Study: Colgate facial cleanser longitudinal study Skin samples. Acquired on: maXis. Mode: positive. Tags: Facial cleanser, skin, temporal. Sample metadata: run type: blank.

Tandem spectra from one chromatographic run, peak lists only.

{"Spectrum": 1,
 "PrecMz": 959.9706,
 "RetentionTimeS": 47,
 "Mz": [357.9131,567.3218,671.9389,674.3715,713.8278,901.9924,921.9861,957.9792,958.0334,959.9622],
 "intensity": [75,47,67,79,65,81,55,175,88,1000]}

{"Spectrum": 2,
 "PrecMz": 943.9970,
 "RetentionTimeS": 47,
 "Mz": [256.9301,565.9421,677.9339,688.2115,692.2808,714.8346,914.6483,922.0510,935.0810,942.0391],
 "intensity": [820,478,433,492,373,1000,418,820,298,478]}

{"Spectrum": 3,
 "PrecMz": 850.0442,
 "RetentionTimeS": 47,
 "Mz": [227.9294,245.8959,267.9908,655.9615,675.9820,676.9631,746.8342,807.9953,808.9986,850.0455],
 "intensity": [80,65,63,172,160,64,66,1000,202,324]}

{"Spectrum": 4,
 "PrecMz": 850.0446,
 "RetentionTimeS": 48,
 "Mz": [245.9455,299.9370,319.9381,431.9557,543.9476,675.9697,808.0070,808.9927,810.0113,850.0467],
 "intensity": [74,97,76,63,115,128,1000,67,56,220]}

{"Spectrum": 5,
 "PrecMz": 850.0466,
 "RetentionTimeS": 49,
 "Mz": [236.9665,248.9080,451.9625,543.9651,563.9705,675.9724,696.0014,808.0065,808.9890,809.0260],
 "intensity": [109,45,83,58,115,104,44,1000,105,182]}

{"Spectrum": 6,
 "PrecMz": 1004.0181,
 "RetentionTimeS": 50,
 "Mz": [83.0208,537.3710,576.4526,771.0358,849.9872,922.0024,943.9949,944.2896,944.9842,947.2693],
 "intensity": [115,83,72,89,88,74,1000,69,281,77]}

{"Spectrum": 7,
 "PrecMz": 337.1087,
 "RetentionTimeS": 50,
 "Mz": [291.2590,309.1753,310.9442,311.1731,320.2943,329.2186,335.1695,337.1044],
 "intensity": [109,68,33,66,97,86,117,1000]}

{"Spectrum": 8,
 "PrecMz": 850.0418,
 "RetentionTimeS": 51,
 "Mz": [245.9419,246.9294,319.9444,451.9500,543.9578,675.9869,807.9645,808.0191,809.0268,810.0254],
 "intensity": [164,129,99,128,130,252,888,1000,356,139]}

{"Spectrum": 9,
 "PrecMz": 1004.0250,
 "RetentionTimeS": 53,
 "Mz": [267.1664,271.9301,623.3477,713.0287,726.0325,776.9209,779.0346,937.9089,943.9917,944.9941],
 "intensity": [40,82,43,47,44,41,43,58,1000,275]}

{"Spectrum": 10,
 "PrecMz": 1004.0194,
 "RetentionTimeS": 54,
 "Mz": [83.0205,341.9515,387.1889,547.4080,816.3826,921.9473,943.9905,944.9862,945.0666,990.0093],
 "intensity": [89,76,62,67,82,80,1000,224,73,65]}

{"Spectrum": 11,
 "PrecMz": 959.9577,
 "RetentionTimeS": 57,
 "Mz": [454.2599,559.9318,606.0639,713.9413,714.9765,728.3973,901.9476,957.0898,957.9928,959.9675],
 "intensity": [138,114,144,117,87,81,181,107,627,1000]}

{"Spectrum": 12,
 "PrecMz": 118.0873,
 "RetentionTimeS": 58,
 "Mz": [106.7451],
 "intensity": [1000]}

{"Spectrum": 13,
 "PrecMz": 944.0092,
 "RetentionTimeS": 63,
 "Mz": [133.9846,308.2298,480.4887,549.9260,565.9749,607.0549,672.2176,703.3693,708.7827,903.0223],
 "intensity": [1000,468,688,662,805,740,442,403,584,753]}

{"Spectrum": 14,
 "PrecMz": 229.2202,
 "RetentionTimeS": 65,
 "Mz": [97.1026,103.0709,139.1139,186.9862,193.1283,193.1872,206.9767,223.0877,227.0896,229.2178],
 "intensity": [97,153,156,175,244,159,230,107,162,1000]}

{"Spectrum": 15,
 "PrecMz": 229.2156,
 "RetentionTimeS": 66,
 "Mz": [97.9884,103.0756,125.1009,149.0548,187.1721,193.1598,211.1283,213.1871,229.2194],
 "intensity": [193,70,212,73,135,54,201,185,1000]}

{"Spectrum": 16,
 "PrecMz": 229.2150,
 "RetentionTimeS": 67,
 "Mz": [105.0259,128.9470,131.9672,149.0616,190.9997],
 "intensity": [689,1000,787,754,967]}

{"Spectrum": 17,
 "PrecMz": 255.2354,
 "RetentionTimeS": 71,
 "Mz": [85.0988,127.1494,163.1532,195.1684,196.1725,199.1686,200.1770,219.1261,219.2079,237.2210],
 "intensity": [239,247,454,331,259,247,410,295,1000,761]}

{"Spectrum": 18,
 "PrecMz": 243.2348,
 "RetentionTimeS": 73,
 "Mz": [89.0645,110.1052,111.0455,135.1170,183.1458,206.1881,207.0774,220.9531,223.2026],
 "intensity": [693,707,880,600,867,720,720,840,1000]}

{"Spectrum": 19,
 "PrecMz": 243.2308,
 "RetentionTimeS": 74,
 "Mz": [143.0993,183.1763,191.1703,207.1796,217.0724,219.2006,224.1044,224.2034],
 "intensity": [573,1000,841,597,378,488,524,414]}

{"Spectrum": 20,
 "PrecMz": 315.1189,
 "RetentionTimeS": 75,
 "Mz": [149.0634,227.0447,255.0205,255.2255,268.2676,270.1010,279.1879,289.1416,295.1930,313.2006],
 "intensity": [1000,157,153,184,208,71,231,200,204,188]}

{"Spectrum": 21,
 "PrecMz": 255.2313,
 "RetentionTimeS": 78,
 "Mz": [115.0677,125.1382,143.0969,163.1415,171.1346,200.1654,218.1936,219.2131,220.2162,237.2241],
 "intensity": [272,393,286,473,335,384,384,460,393,1000]}

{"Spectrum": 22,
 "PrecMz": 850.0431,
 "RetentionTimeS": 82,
 "Mz": [339.9084,563.9547,675.9652,676.0159,807.9269,808.0049,808.9985,809.0345,809.9841,850.0466],
 "intensity": [102,90,130,112,206,1000,134,148,111,332]}

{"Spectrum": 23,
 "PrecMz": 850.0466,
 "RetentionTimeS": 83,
 "Mz": [299.9339,339.9628,411.9778,412.9619,431.9631,675.9964,808.0029,808.9752,809.0173,850.0430],
 "intensity": [71,96,80,59,98,207,1000,148,249,324]}

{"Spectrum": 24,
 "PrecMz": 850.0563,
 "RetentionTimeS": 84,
 "Mz": [319.9348,451.9596,563.9661,655.9601,675.9738,807.8997,808.0013,808.9604,809.0132,850.0566],
 "intensity": [110,89,194,114,254,89,1000,81,156,262]}

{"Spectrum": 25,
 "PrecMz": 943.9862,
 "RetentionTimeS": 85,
 "Mz": [365.1875,368.4543,379.6548,382.1201,532.8934,677.9894,790.0062,881.9319,902.0132,943.9841],
 "intensity": [46,65,49,40,49,43,36,37,58,1000]}

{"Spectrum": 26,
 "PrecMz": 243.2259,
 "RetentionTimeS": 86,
 "Mz": [85.1009,115.0692,243.2229],
 "intensity": [372,224,1000]}

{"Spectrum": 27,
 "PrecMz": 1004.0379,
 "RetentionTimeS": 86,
 "Mz": [467.3079,527.8830,867.8256,922.0257,943.9309,944.0105,944.9315,945.0141,945.9915,946.8750],
 "intensity": [77,101,82,104,1000,912,93,246,105,81]}

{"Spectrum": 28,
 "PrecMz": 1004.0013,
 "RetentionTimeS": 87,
 "Mz": [318.9034,509.0858,943.8823,943.9412,943.9905,944.9546,945.0095,946.0462,961.9843,1000.9721],
 "intensity": [81,81,165,647,1000,208,229,95,77,74]}

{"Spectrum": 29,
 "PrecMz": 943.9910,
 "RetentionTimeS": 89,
 "Mz": [323.2453,359.2514,480.4683,562.9988,623.9357,657.9167,683.1323,757.4077,858.0009,943.9830],
 "intensity": [46,64,32,45,26,36,27,26,36,1000]}

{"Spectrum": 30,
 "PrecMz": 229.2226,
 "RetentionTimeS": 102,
 "Mz": [85.1044,96.0972,103.0805,117.0875,182.9828,186.9605,188.8800,227.0903],
 "intensity": [962,615,1000,680,385,705,821,962]}

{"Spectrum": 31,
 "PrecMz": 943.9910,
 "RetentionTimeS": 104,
 "Mz": [324.2128,391.9137,442.4845,493.8814,572.6868,675.1858,701.9902,770.0052,941.5663,943.9910],
 "intensity": [45,28,37,42,37,38,38,44,46,1000]}

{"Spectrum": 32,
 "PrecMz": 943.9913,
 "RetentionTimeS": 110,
 "Mz": [236.9729,272.8824,400.9207,451.0351,466.2249,639.1656,737.9710,923.1008,923.2167,943.9859],
 "intensity": [105,79,43,93,42,44,89,47,57,1000]}

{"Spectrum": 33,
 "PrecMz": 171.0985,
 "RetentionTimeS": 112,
 "Mz": [109.9640,125.1103,147.9998,148.0239,160.1273],
 "intensity": [738,923,523,1000,369]}

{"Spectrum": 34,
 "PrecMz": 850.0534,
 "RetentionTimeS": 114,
 "Mz": [233.8995,267.0214,299.9196,328.0427,543.9570,655.9932,675.9844,807.9937,808.9959,809.0541],
 "intensity": [59,56,84,56,62,72,214,1000,364,77]}

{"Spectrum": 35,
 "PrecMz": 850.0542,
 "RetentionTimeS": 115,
 "Mz": [245.9505,246.9229,583.9914,675.9097,675.9789,807.9231,808.0146,808.8987,809.0069,850.0432],
 "intensity": [85,132,183,87,162,175,1000,98,337,466]}

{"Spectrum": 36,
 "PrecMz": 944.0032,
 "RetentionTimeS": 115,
 "Mz": [284.8955,411.2680,413.9556,437.2401,523.9407,601.3553,677.9612,681.9431,687.0917,907.2916],
 "intensity": [329,623,1000,435,600,353,306,471,317,376]}

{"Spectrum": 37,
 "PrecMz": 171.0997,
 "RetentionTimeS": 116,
 "Mz": [88.9543,148.0057],
 "intensity": [734,1000]}

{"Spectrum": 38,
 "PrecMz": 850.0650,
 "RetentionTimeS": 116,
 "Mz": [173.9898,227.9194,411.9432,563.9034,563.9566,656.0035,675.9641,693.9915,807.9940,808.9890],
 "intensity": [73,59,84,59,73,81,157,81,1000,192]}

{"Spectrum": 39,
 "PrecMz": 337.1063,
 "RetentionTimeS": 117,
 "Mz": [117.0874,167.0655,290.0285,309.0533,315.2529,324.8378,329.1375,330.8545,335.1527,335.2658],
 "intensity": [985,851,746,701,1000,313,627,448,672,985]}

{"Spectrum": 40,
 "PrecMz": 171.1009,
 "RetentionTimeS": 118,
 "Mz": [124.0871,147.9650,148.0240,153.9740],
 "intensity": [945,808,493,1000]}

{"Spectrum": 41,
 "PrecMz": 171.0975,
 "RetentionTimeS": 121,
 "Mz": [111.0740],
 "intensity": [1000]}

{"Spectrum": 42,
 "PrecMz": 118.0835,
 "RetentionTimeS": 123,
 "Mz": [92.9635,118.0837],
 "intensity": [250,1000]}

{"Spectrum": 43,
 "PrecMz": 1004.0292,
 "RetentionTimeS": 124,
 "Mz": [83.0248,84.0844,249.1533,367.7879,514.8873,817.8608,873.0469,912.7870,943.9911,944.9896],
 "intensity": [80,89,72,65,53,45,38,46,1000,132]}

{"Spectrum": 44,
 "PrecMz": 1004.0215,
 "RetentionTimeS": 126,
 "Mz": [84.0818,281.2234,524.0025,921.9056,943.7844,943.8384,943.9781,944.0290,945.0490,964.9544],
 "intensity": [346,261,146,203,203,281,1000,895,322,159]}

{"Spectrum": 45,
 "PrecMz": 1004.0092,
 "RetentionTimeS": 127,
 "Mz": [86.0616,335.9095,482.7458,733.3030,758.3874,943.8596,943.9907,944.9802,945.0324,946.0132],
 "intensity": [106,80,101,88,85,117,1000,254,261,124]}

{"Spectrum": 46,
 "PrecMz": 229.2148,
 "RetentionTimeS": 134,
 "Mz": [97.1034,101.0659,103.0816,105.9309,117.0911,121.1041,137.0684,153.1245,209.1648,229.2125],
 "intensity": [344,312,376,446,290,306,457,306,339,1000]}

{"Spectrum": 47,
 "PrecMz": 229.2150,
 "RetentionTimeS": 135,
 "Mz": [103.0731,229.2141],
 "intensity": [119,1000]}

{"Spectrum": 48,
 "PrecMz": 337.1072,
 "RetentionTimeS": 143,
 "Mz": [90.9746,279.2784,309.1672,311.2089,316.0619,335.2449],
 "intensity": [1000,432,486,527,743,311]}

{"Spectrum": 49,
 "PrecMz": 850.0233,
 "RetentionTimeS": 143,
 "Mz": [236.9675,245.9455,675.9265,675.9891,676.0405,808.0007,808.1260,808.9803,809.0383,850.0217],
 "intensity": [102,132,121,247,106,1000,298,126,174,343]}

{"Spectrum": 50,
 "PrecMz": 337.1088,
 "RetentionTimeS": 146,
 "Mz": [109.1017,185.2073,251.0763,291.0603,299.2463,300.2446,311.1845,319.2996,335.1656,335.2527],
 "intensity": [1000,720,280,773,467,467,680,573,533,227]}

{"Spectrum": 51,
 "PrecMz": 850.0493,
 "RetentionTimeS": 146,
 "Mz": [431.9423,451.9388,563.9650,635.9741,655.9611,675.9792,807.9028,807.9922,809.0046,850.0397],
 "intensity": [89,64,121,68,113,228,83,1000,183,612]}

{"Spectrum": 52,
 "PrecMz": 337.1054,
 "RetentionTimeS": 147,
 "Mz": [173.0068,211.1429,226.1300,293.2049,295.0110,297.1651,301.0042,311.1787,316.0806,337.1040],
 "intensity": [118,133,143,123,146,179,95,205,125,1000]}

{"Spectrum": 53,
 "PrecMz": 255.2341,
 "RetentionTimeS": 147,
 "Mz": [95.0687,110.1035,143.1113,153.1261,181.1602,185.0096,219.1973,219.2364,237.2140,255.2328],
 "intensity": [194,342,255,248,205,205,219,479,255,1000]}

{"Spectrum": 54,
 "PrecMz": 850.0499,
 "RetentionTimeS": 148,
 "Mz": [299.9266,451.9620,543.9542,563.9769,583.9776,675.9796,808.0031,809.0003,809.0298,850.0474],
 "intensity": [52,50,49,48,51,171,1000,70,93,249]}

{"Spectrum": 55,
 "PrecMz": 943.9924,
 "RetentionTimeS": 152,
 "Mz": [250.9319,465.1355,591.3484,631.3781,692.0872,714.3030,728.7565,736.8793,941.0062,944.0004],
 "intensity": [39,32,57,74,33,32,42,39,44,1000]}

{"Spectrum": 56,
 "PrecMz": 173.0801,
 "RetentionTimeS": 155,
 "Mz": [95.0850,109.0939,149.9341,173.0778],
 "intensity": [207,54,115,1000]}

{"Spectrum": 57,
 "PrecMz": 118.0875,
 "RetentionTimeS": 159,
 "Mz": [118.0323,118.0869,118.4712],
 "intensity": [108,1000,31]}

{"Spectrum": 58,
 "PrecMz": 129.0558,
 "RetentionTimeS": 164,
 "Mz": [101.0610,102.0634,129.0534],
 "intensity": [1000,193,648]}

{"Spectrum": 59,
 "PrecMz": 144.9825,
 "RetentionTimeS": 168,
 "Mz": [103.0494,121.9650,122.0100,144.9859],
 "intensity": [99,250,230,1000]}

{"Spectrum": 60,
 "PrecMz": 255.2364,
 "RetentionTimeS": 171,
 "Mz": [97.0637,107.0875,123.1272,149.1358,167.1442,197.1876,199.1603,219.2073,237.2216,238.2132],
 "intensity": [319,229,255,368,384,197,226,281,1000,226]}
